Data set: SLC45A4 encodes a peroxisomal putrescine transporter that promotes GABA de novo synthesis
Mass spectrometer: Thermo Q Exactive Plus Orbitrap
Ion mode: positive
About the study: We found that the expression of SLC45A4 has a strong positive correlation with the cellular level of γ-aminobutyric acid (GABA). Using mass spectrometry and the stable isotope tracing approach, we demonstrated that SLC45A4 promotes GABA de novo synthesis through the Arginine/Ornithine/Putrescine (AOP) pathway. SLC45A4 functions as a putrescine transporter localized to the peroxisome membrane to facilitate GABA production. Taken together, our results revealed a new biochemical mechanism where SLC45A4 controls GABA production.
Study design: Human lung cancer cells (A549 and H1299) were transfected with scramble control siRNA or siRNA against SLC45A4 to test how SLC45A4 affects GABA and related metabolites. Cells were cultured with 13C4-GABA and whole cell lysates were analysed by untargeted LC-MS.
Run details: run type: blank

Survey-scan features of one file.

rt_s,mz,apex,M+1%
286,315.963,2.8e4,-
286,185.117,2.4e4,-
286,307.247,2.1e4,-
286,174.112,2.1e4,-
286,210.133,2.0e4,-
287,299.981,2.4e4,-
287,112.087,2.1e4,-
287,181.982,2.6e4,-
287,306.299,2.3e4,-
287,254.159,3.0e4,-
287,141.983,2.5e4,-
287,198.148,2.3e4,-
287,230.175,2.2e4,-
288,350.326,2.3e4,-
288,560.191,2.1e4,-
288,239.665,3.0e4,-
288,95.061,2.4e4,-
288,572.933,2.4e4,-
288,128.082,2.3e4,-
289,172.112,2.5e4,-
289,237.169,2.3e4,-
289,279.093,2.2e4,-
289,282.191,2.2e4,-
290,168.138,2.6e4,-
290,173.128,2.2e4,-
290,279.969,3.3e4,-
290,167.118,2.5e4,-
290,95.086,2.3e4,-
290,75.100,2.1e4,-
290,165.102,2.0e4,-
290,227.164,2.3e4,-
290,248.169,2.3e4,-
290,144.102,2.2e4,-
291,278.955,2.3e4,-
291,230.175,2.1e4,-
292,224.128,2.5e4,-
292,227.211,2.4e4,-
292,214.953,2.4e4,-
292,262.113,2.3e4,-
292,339.970,2.2e4,-
